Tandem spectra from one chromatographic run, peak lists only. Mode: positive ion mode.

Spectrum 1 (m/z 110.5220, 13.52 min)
97.0099 / 0.126
96.0097 / 0.150
88.0047 / 0.163
87.0045 / 1.000
77.9993 / 0.106
72.9379 / 0.032

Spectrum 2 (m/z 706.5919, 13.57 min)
185.0767 / 0.088
184.0732 / 1.000
124.9999 / 0.232
86.0969 / 0.352
71.0736 / 0.034
60.0815 / 0.085

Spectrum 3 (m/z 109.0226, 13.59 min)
109.0227 / 0.148
98.0138 / 0.239
96.0098 / 0.057
95.0120 / 0.183
87.0045 / 0.301
86.0069 / 1.000
77.0016 / 0.093
74.9982 / 0.058
71.9409 / 0.033
67.0549 / 0.033

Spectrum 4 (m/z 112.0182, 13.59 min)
112.0187 / 0.093
107.0128 / 0.083
100.0116 / 0.278
98.0077 / 0.849
97.0098 / 0.141
89.0024 / 1.000
88.0048 / 0.135

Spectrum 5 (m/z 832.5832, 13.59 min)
832.5817 / 0.803
184.0732 / 1.000
146.9814 / 0.064
124.9999 / 0.267
98.9845 / 0.038
86.0969 / 0.474
71.0736 / 0.057
60.0815 / 0.096

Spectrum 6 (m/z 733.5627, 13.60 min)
186.0774 / 0.031
185.0767 / 0.174
184.0731 / 1.000
124.9998 / 0.248
87.1001 / 0.058
86.0969 / 0.379
71.0736 / 0.037
60.0815 / 0.081

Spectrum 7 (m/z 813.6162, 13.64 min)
185.0766 / 0.056
184.0732 / 1.000
124.9998 / 0.239
104.1073 / 0.031
98.9846 / 0.035
86.0969 / 0.401
71.0736 / 0.042
60.0815 / 0.093

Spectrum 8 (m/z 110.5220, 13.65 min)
97.0097 / 0.076
96.0096 / 0.141
88.0047 / 0.103
87.0045 / 1.000
77.9993 / 0.101

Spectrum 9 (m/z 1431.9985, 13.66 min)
1431.9979 / 0.201
184.0732 / 1.000
124.9999 / 0.241
98.9845 / 0.048
86.0969 / 0.395
71.0736 / 0.059
60.0815 / 0.081

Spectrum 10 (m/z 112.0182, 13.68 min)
112.0183 / 0.072
100.0117 / 0.245
98.0077 / 0.699
97.0099 / 0.093
89.0024 / 1.000
88.0046 / 0.127

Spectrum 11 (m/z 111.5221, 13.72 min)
106.0153 / 0.067
98.0078 / 0.244
97.0099 / 0.750
89.0025 / 0.369
88.0047 / 1.000

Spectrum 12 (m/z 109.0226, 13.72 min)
109.0226 / 0.112
98.0138 / 0.155
96.9526 / 0.032
95.0121 / 0.127
87.0045 / 0.292
86.0069 / 1.000
77.0016 / 0.086
74.9982 / 0.054

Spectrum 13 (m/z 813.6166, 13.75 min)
185.0766 / 0.058
184.0731 / 1.000
124.9998 / 0.260
98.9845 / 0.034
86.0969 / 0.406
71.0736 / 0.042
60.0815 / 0.094

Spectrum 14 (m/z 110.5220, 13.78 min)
97.0098 / 0.131
96.0097 / 0.129
88.0047 / 0.134
87.0045 / 1.000
77.9993 / 0.097
72.9378 / 0.033

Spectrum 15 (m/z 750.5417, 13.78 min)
750.5403 / 1.000
609.5224 / 0.150
390.2757 / 0.167
361.2723 / 0.106
184.0732 / 0.209
119.0856 / 0.094
105.0701 / 0.095
95.0860 / 0.122
93.0703 / 0.128
91.0547 / 0.181
86.0969 / 0.089
81.0704 / 0.149
79.0548 / 0.135
67.0549 / 0.193

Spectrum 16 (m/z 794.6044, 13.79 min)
794.5958 / 0.503
184.0731 / 1.000
124.9998 / 0.226
104.1072 / 0.034
98.9844 / 0.032
86.0969 / 0.418
71.0735 / 0.047
60.0815 / 0.087

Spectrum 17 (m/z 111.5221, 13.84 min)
100.0114 / 0.068
98.0076 / 0.306
97.0099 / 0.840
92.1037 / 0.048
89.0025 / 0.253
88.0047 / 1.000
76.8899 / 0.049

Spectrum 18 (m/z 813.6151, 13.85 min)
185.0767 / 0.055
184.0731 / 1.000
124.9998 / 0.243
86.0969 / 0.374
71.0735 / 0.041
60.0815 / 0.083

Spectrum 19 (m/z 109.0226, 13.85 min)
109.0224 / 0.150
98.0137 / 0.100
96.9523 / 0.037
96.0096 / 0.106
95.0121 / 0.207
87.0045 / 0.629
86.0069 / 1.000
77.9993 / 0.042
77.0014 / 0.110
74.9979 / 0.031
70.9425 / 0.031
67.0549 / 0.035
65.9931 / 0.033

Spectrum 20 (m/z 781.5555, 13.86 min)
781.5520 / 0.714
185.0766 / 0.110
184.0732 / 1.000
146.9815 / 0.063
124.9999 / 0.274
98.9843 / 0.036
87.1001 / 0.043
86.0969 / 0.440
71.0736 / 0.052
60.0815 / 0.096

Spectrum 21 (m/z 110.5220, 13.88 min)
97.0099 / 0.135
96.0096 / 0.151
88.0046 / 0.133
87.0045 / 1.000
77.9992 / 0.074

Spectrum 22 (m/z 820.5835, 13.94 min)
820.5933 / 0.538
184.0732 / 1.000
124.9998 / 0.255
98.9845 / 0.032
86.0969 / 0.404
71.0736 / 0.043
60.0815 / 0.084

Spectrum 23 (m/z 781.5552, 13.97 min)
781.5520 / 0.991
185.0767 / 0.098
184.0731 / 1.000
146.9815 / 0.146
124.9998 / 0.291
98.9844 / 0.042
87.1001 / 0.047
86.0969 / 0.479
81.0703 / 0.038
71.0736 / 0.067
67.0549 / 0.039
60.0815 / 0.101

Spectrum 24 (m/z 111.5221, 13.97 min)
98.0075 / 0.223
97.0099 / 0.775
96.0765 / 0.053
89.0026 / 0.296
88.0047 / 1.000
78.9996 / 0.060
57.8948 / 0.051

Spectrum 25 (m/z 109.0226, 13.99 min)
109.0227 / 0.145
98.0139 / 0.102
95.0119 / 0.111
87.0045 / 0.157
86.0069 / 1.000
77.0015 / 0.108

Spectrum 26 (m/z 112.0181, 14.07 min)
100.0111 / 0.122
98.0075 / 0.828
97.0100 / 0.074
89.0023 / 1.000
88.0045 / 0.116
83.0857 / 0.073

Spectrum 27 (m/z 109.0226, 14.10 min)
109.0226 / 0.195
98.0135 / 0.099
96.0097 / 0.069
95.0121 / 0.125
87.0045 / 0.518
86.0069 / 1.000
77.9993 / 0.052
77.0017 / 0.108
67.0549 / 0.034

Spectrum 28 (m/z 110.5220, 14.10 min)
99.0138 / 0.039
97.0100 / 0.096
96.0098 / 0.139
88.0046 / 0.184
87.0045 / 1.000
77.9992 / 0.073

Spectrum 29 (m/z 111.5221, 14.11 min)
106.0149 / 0.082
100.0114 / 0.110
98.0074 / 0.326
97.0099 / 0.762
89.0024 / 0.389
88.0046 / 1.000
58.0321 / 0.059
55.0549 / 0.043

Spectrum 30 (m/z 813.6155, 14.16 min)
185.0765 / 0.065
184.0730 / 1.000
124.9998 / 0.253
98.9844 / 0.034
86.0969 / 0.384
71.0735 / 0.036
60.0815 / 0.090

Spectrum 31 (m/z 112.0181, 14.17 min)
112.0181 / 0.141
100.0115 / 0.086
98.0075 / 0.689
97.0097 / 0.114
89.0023 / 1.000
88.0048 / 0.178
83.0859 / 0.052
79.9971 / 0.076
55.0550 / 0.052

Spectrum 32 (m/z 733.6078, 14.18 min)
185.0766 / 0.166
184.0731 / 1.000
124.9998 / 0.267
98.9845 / 0.031
87.1002 / 0.054
86.0969 / 0.389
71.0736 / 0.037
60.0815 / 0.086

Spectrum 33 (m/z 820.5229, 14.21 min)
184.0731 / 1.000
162.9554 / 0.047
146.9814 / 0.047
124.9997 / 0.259
104.1073 / 0.031
98.9844 / 0.033
86.0969 / 0.616
71.0735 / 0.071
60.0815 / 0.086

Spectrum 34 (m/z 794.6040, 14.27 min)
794.5956 / 0.551
783.5710 / 0.033
782.5669 / 0.034
184.0731 / 1.000
146.9814 / 0.048
124.9998 / 0.246
104.1073 / 0.033
98.9845 / 0.032
86.0969 / 0.419
71.0736 / 0.052
60.0815 / 0.082

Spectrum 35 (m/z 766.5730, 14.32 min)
766.5679 / 0.730
625.5169 / 0.086
184.0731 / 1.000
124.9998 / 0.264
98.9845 / 0.045
95.0858 / 0.034
91.0546 / 0.040
86.0969 / 0.442
81.0704 / 0.037
71.0736 / 0.050
67.0549 / 0.050
60.0815 / 0.090
57.0707 / 0.031

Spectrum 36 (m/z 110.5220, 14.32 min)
97.0099 / 0.168
96.0097 / 0.169
88.0046 / 0.189
87.0045 / 1.000
77.9993 / 0.127
72.9378 / 0.031

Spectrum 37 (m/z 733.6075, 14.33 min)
185.0767 / 0.161
184.0732 / 1.000
124.9999 / 0.258
98.9845 / 0.034
87.1002 / 0.057
86.0969 / 0.392
71.0736 / 0.034
60.0815 / 0.089

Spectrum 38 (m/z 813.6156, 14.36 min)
185.0766 / 0.071
184.0732 / 1.000
124.9999 / 0.276
104.1073 / 0.033
98.9845 / 0.038
86.0969 / 0.433
71.0736 / 0.048
60.0815 / 0.095

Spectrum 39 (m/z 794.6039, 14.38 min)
794.5962 / 0.570
783.5712 / 0.040
782.5663 / 0.032
184.0732 / 1.000
146.9815 / 0.054
124.9999 / 0.245
104.1073 / 0.035
98.9845 / 0.037
86.0969 / 0.448
71.0736 / 0.052
60.0815 / 0.091

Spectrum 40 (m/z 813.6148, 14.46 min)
185.0767 / 0.072
184.0731 / 1.000
124.9998 / 0.259
98.9844 / 0.033
86.0969 / 0.396
71.0736 / 0.040
60.0815 / 0.087

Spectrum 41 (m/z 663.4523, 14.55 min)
663.4517 / 1.000
607.3890 / 0.097
551.3274 / 0.026
495.2647 / 0.527
439.2023 / 0.385
383.1397 / 0.192
327.0774 / 0.448
251.0461 / 0.060
147.1167 / 0.029
91.0546 / 0.018
57.0706 / 0.252

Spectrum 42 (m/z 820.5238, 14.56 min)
184.0732 / 1.000
162.9556 / 0.046
146.9815 / 0.037
124.9999 / 0.260
98.9845 / 0.039
86.0969 / 0.545
71.0736 / 0.071
60.0815 / 0.079

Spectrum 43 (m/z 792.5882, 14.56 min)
792.5842 / 0.796
780.5496 / 0.035
651.5323 / 0.039
184.0731 / 1.000
146.9815 / 0.065
124.9998 / 0.259
104.1074 / 0.030
86.0969 / 0.436
71.0736 / 0.052
60.0815 / 0.077

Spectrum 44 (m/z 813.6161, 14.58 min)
813.6174 / 0.204
186.0773 / 0.034
185.0767 / 0.079
184.0732 / 1.000
124.9999 / 0.258
87.1002 / 0.034
86.0969 / 0.398
71.0736 / 0.042
60.0815 / 0.086

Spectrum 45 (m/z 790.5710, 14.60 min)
790.5663 / 0.745
186.0775 / 0.039
185.0767 / 0.083
184.0731 / 1.000
146.9815 / 0.100
124.9998 / 0.273
98.9844 / 0.042
86.0969 / 0.529
71.0862 / 0.040
71.0736 / 0.073
60.0815 / 0.098
57.0706 / 0.055

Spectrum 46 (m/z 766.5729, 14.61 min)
766.5695 / 0.681
184.0731 / 1.000
146.9814 / 0.041
124.9998 / 0.259
104.1072 / 0.036
98.9845 / 0.032
86.0969 / 0.449
71.0736 / 0.047
60.0815 / 0.088

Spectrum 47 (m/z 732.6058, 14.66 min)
184.0731 / 1.000
124.9998 / 0.220
98.9845 / 0.030
86.0969 / 0.356
71.0736 / 0.032
60.0815 / 0.078

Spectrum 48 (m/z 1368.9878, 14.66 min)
828.5491 / 1.000
804.5511 / 0.030
645.4836 / 0.156
146.9815 / 0.253
95.0859 / 0.037
91.0546 / 0.050
86.0969 / 0.182
81.0705 / 0.032
71.0736 / 0.051
67.0549 / 0.035
57.0707 / 0.042

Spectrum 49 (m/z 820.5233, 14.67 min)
184.0731 / 1.000
162.9555 / 0.090
146.9816 / 0.108
124.9999 / 0.235
98.9844 / 0.034
86.0969 / 0.715
71.0736 / 0.113
60.0821 / 0.085
57.0712 / 0.033
56.0508 / 0.032

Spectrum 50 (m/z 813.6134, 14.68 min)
813.6124 / 0.278
186.0775 / 0.033
185.0765 / 0.087
184.0731 / 1.000
124.9998 / 0.267
98.9845 / 0.035
87.1002 / 0.035
86.0969 / 0.412
71.0736 / 0.048
60.0815 / 0.096

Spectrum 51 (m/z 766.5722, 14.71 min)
766.5707 / 0.632
184.0731 / 1.000
146.9814 / 0.034
124.9998 / 0.274
104.1073 / 0.031
98.9845 / 0.030
86.0969 / 0.442
71.0736 / 0.047
60.0815 / 0.101

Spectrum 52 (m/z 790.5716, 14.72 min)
790.5703 / 0.622
185.0767 / 0.077
184.0731 / 1.000
146.9814 / 0.057
124.9998 / 0.262
98.9845 / 0.041
86.0969 / 0.488
71.0736 / 0.065
60.0815 / 0.093
57.0707 / 0.034

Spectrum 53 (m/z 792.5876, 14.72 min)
792.5851 / 0.751
780.5474 / 0.053
184.0731 / 1.000
146.9816 / 0.072
124.9998 / 0.242
104.1073 / 0.031
98.9844 / 0.038
86.0969 / 0.453
71.0736 / 0.050
60.0815 / 0.081

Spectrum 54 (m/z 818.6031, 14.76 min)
818.5978 / 0.821
805.5522 / 0.043
804.5505 / 0.067
184.0731 / 1.000
146.9816 / 0.156
124.9998 / 0.221
86.0969 / 0.534
71.0862 / 0.040
71.0736 / 0.066
60.0815 / 0.080
57.0706 / 0.056

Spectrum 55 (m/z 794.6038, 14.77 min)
794.5971 / 0.589
184.0731 / 1.000
146.9816 / 0.051
124.9998 / 0.265
104.1073 / 0.037
98.9845 / 0.037
86.0969 / 0.458
71.0736 / 0.054
60.0815 / 0.095

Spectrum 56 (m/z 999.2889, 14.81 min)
999.2894 / 0.312
445.1179 / 0.135
372.1011 / 0.146
371.1000 / 0.230
359.0280 / 0.167
355.0683 / 0.126
300.0616 / 0.124
299.0614 / 0.279
285.0089 / 0.331
225.0425 / 0.224
167.0552 / 0.215
114.0735 / 0.264
91.0578 / 1.000
73.0474 / 0.337

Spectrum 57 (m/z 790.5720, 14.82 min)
790.5687 / 0.652
186.0777 / 0.031
185.0768 / 0.072
184.0731 / 1.000
146.9814 / 0.069
124.9998 / 0.277
98.9845 / 0.037
86.0969 / 0.474
71.0736 / 0.052
60.0815 / 0.085

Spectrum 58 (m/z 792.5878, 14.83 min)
792.5847 / 0.601
780.5495 / 0.046
184.0731 / 1.000
146.9815 / 0.073
124.9998 / 0.252
98.9844 / 0.036
86.0969 / 0.453
71.0736 / 0.054
60.0815 / 0.093

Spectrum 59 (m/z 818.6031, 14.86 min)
818.5998 / 0.770
805.5523 / 0.038
804.5490 / 0.061
184.0732 / 1.000
146.9816 / 0.155
124.9999 / 0.248
104.1075 / 0.031
98.9845 / 0.032
86.0969 / 0.544
71.0861 / 0.032
71.0736 / 0.071
60.0815 / 0.089
57.0707 / 0.047

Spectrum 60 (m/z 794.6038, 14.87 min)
794.5976 / 0.641
184.0731 / 1.000
146.9816 / 0.042
124.9998 / 0.263
104.1073 / 0.038
98.9845 / 0.038
86.0969 / 0.439
71.0736 / 0.053
60.0815 / 0.095

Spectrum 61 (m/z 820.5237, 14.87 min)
184.0732 / 1.000
162.9555 / 0.041
146.9816 / 0.050
124.9999 / 0.266
104.1072 / 0.031
98.9846 / 0.035
86.0969 / 0.584
71.0736 / 0.072
60.0816 / 0.081

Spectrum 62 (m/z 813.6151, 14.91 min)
186.0772 / 0.034
185.0767 / 0.104
184.0732 / 1.000
124.9999 / 0.273
104.1073 / 0.034
98.9845 / 0.038
87.1002 / 0.038
86.0969 / 0.416
71.0736 / 0.041
60.0815 / 0.104

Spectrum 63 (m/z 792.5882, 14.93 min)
792.5845 / 0.664
780.5490 / 0.044
184.0731 / 1.000
146.9815 / 0.061
124.9998 / 0.255
104.1072 / 0.033
98.9844 / 0.033
86.0969 / 0.431
71.0735 / 0.050
60.0815 / 0.091

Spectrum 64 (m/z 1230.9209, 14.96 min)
804.5496 / 1.000
780.5510 / 0.046
621.4839 / 0.168
313.2733 / 0.033
146.9816 / 0.302
95.0859 / 0.042
91.0546 / 0.046
86.0969 / 0.193
81.0704 / 0.040
71.0736 / 0.044
67.0549 / 0.041
57.0706 / 0.045

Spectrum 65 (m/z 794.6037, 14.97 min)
794.5984 / 0.507
184.0731 / 1.000
146.9815 / 0.033
124.9998 / 0.248
104.1073 / 0.034
98.9845 / 0.033
86.0969 / 0.398
71.0736 / 0.045
60.0815 / 0.087

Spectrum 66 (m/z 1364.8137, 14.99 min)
1364.8110 / 0.106
784.5760 / 0.069
783.5694 / 0.069
782.5670 / 0.406
780.5490 / 0.257
184.0731 / 1.000
146.9815 / 0.210
124.9998 / 0.215
95.0859 / 0.040
86.0969 / 0.437
81.0704 / 0.040
71.0736 / 0.074
67.0549 / 0.042
60.0815 / 0.075

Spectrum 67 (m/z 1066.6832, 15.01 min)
782.5667 / 0.707
184.0731 / 1.000
146.9815 / 0.048
124.9998 / 0.196
86.0969 / 0.333
71.0735 / 0.040
60.0815 / 0.077

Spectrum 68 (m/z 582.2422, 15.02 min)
582.2424 / 1.000
464.2146 / 0.080
299.1372 / 0.077
297.1223 / 0.067
296.1104 / 0.124
295.1072 / 0.133
284.1104 / 0.322
283.1073 / 0.355
254.0998 / 0.101
253.0965 / 0.131
242.1000 / 0.148
241.0966 / 0.179
226.1050 / 0.081
225.1021 / 0.112

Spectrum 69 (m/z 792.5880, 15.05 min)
792.5847 / 0.649
780.5480 / 0.051
184.0732 / 1.000
146.9815 / 0.063
124.9999 / 0.274
98.9845 / 0.037
86.0969 / 0.491
71.0736 / 0.055
60.0815 / 0.085

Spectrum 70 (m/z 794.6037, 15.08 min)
794.5983 / 0.577
184.0732 / 1.000
146.9816 / 0.053
124.9999 / 0.271
104.1072 / 0.039
98.9846 / 0.039
86.0969 / 0.452
71.0736 / 0.054
60.0815 / 0.099

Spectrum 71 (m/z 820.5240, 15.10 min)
820.5362 / 0.623
184.0732 / 1.000
162.9555 / 0.055
146.9815 / 0.062
124.9999 / 0.268
104.1073 / 0.035
86.0969 / 0.570
71.0736 / 0.079
60.0815 / 0.081

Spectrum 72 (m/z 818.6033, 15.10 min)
818.6002 / 0.784
805.5496 / 0.041
804.5474 / 0.052
184.0732 / 1.000
146.9816 / 0.141
124.9999 / 0.289
104.1075 / 0.033
98.9846 / 0.041
86.0969 / 0.517
71.0861 / 0.035
71.0736 / 0.077
60.0815 / 0.112
57.0707 / 0.041

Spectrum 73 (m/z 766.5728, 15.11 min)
766.5716 / 0.695
184.0732 / 1.000
124.9998 / 0.254
104.1072 / 0.031
98.9845 / 0.034
86.0969 / 0.417
71.0736 / 0.046
60.0815 / 0.091

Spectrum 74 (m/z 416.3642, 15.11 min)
416.3639 / 1.000
191.1065 / 0.155
177.0907 / 0.026
164.0827 / 0.034
152.0831 / 0.063
151.0752 / 0.860
150.0673 / 0.169
123.0807 / 0.057
122.0728 / 0.053
95.0861 / 0.037
67.0523 / 0.037

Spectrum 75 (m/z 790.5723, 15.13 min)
790.5686 / 0.589
185.0768 / 0.061
184.0732 / 1.000
146.9815 / 0.067
124.9999 / 0.229
86.0969 / 0.418
71.0736 / 0.046
60.0815 / 0.084
57.0707 / 0.034

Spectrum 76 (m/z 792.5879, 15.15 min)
792.5851 / 0.835
780.5485 / 0.079
651.5334 / 0.044
184.0731 / 1.000
146.9815 / 0.069
124.9998 / 0.279
86.0969 / 0.461
71.0736 / 0.057
67.0549 / 0.036
60.0815 / 0.103

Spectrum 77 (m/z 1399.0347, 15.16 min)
1399.0367 / 0.033
830.5615 / 0.050
804.5496 / 1.000
621.4841 / 0.175
313.2733 / 0.036
146.9816 / 0.308
95.0859 / 0.043
91.0547 / 0.049
86.0969 / 0.206
81.0705 / 0.040
71.0862 / 0.031
71.0736 / 0.048
67.0549 / 0.048
57.0706 / 0.049

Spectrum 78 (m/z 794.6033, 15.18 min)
794.5980 / 0.605
184.0732 / 1.000
146.9815 / 0.057
124.9999 / 0.227
104.1073 / 0.031
98.9845 / 0.036
86.0969 / 0.391
71.0737 / 0.050
60.0815 / 0.077

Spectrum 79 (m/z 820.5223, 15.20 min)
184.0731 / 1.000
162.9558 / 0.045
146.9816 / 0.073
124.9998 / 0.243
86.0969 / 0.610
71.0736 / 0.100
60.0815 / 0.092

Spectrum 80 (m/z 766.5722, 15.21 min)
766.5711 / 0.636
184.0731 / 1.000
124.9998 / 0.251
98.9844 / 0.033
86.0969 / 0.424
71.0736 / 0.050
60.0815 / 0.091

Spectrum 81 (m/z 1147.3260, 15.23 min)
1147.3212 / 0.218
445.1196 / 0.145
372.1014 / 0.129
371.1008 / 0.214
359.0275 / 0.183
355.0693 / 0.174
299.0612 / 0.346
285.0089 / 0.306
268.9780 / 0.115
225.0424 / 0.217
167.0552 / 0.205
114.0735 / 0.240
91.0578 / 1.000
73.0474 / 0.219

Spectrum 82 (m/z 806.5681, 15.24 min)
806.5665 / 0.775
184.0731 / 1.000
124.9998 / 0.281
98.9845 / 0.032
86.0969 / 0.468
71.0736 / 0.049
60.0815 / 0.093

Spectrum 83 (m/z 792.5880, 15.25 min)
792.5836 / 0.683
780.5508 / 0.076
184.0731 / 1.000
146.9815 / 0.106
124.9998 / 0.268
104.1073 / 0.036
98.9844 / 0.031
95.0858 / 0.032
86.0969 / 0.538
81.0704 / 0.037
71.0736 / 0.058
67.0549 / 0.035
60.0815 / 0.098

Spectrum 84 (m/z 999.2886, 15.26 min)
999.2883 / 0.321
446.1202 / 0.125
445.1189 / 0.140
372.1012 / 0.175
371.1004 / 0.260
359.0278 / 0.180
355.0691 / 0.136
299.0611 / 0.287
285.0089 / 0.320
225.0425 / 0.230
167.0552 / 0.216
114.0735 / 0.246
91.0578 / 1.000
73.0474 / 0.262

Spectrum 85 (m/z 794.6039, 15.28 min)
794.5956 / 0.554
783.5712 / 0.042
782.5633 / 0.038
185.0768 / 0.031
184.0731 / 1.000
146.9816 / 0.100
124.9998 / 0.241
104.1073 / 0.037
98.9844 / 0.032
86.0969 / 0.445
71.0736 / 0.060
60.0815 / 0.084

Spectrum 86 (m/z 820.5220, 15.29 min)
820.5123 / 0.800
185.0769 / 0.032
184.0732 / 1.000
162.9554 / 0.062
146.9816 / 0.136
124.9999 / 0.254
104.1074 / 0.036
98.9843 / 0.040
95.0862 / 0.030
86.0969 / 0.676
71.0736 / 0.102
67.0555 / 0.031
60.0821 / 0.081

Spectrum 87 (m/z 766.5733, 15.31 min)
766.5706 / 0.704
184.0732 / 1.000
146.9817 / 0.048
124.9998 / 0.254
98.9845 / 0.033
86.0969 / 0.445
71.0736 / 0.053
60.0815 / 0.083

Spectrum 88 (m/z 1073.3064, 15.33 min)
1073.3092 / 0.341
445.1185 / 0.149
372.1011 / 0.119
371.0998 / 0.230
359.0276 / 0.166
355.0693 / 0.155
299.0611 / 0.292
286.0093 / 0.122
285.0088 / 0.331
225.0426 / 0.239
167.0551 / 0.208
114.0735 / 0.232
91.0578 / 1.000
73.0474 / 0.279

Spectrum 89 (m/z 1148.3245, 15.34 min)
1148.3236 / 0.234
445.1183 / 0.141
371.1000 / 0.207
359.0273 / 0.174
355.0687 / 0.133
299.0606 / 0.265
285.0085 / 0.344
283.0305 / 0.115
268.9763 / 0.099
225.0422 / 0.222
167.0552 / 0.208
114.0734 / 0.302
91.0578 / 1.000
73.0474 / 0.281

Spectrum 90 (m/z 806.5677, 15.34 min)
806.5646 / 1.000
184.0731 / 0.976
146.9815 / 0.092
124.9998 / 0.243
98.9844 / 0.038
86.0969 / 0.472
71.0735 / 0.055
60.0815 / 0.090

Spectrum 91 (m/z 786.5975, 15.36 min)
786.5972 / 0.736
186.0776 / 0.034
185.0766 / 0.074
184.0731 / 1.000
124.9998 / 0.249
98.9845 / 0.039
86.0969 / 0.402
71.0736 / 0.046
60.0815 / 0.080

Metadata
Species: Homo sapiens
Study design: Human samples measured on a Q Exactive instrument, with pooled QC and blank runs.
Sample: method: Q Exactive
Title: data grenoble-08-06-2020-blabla
Tags: chu
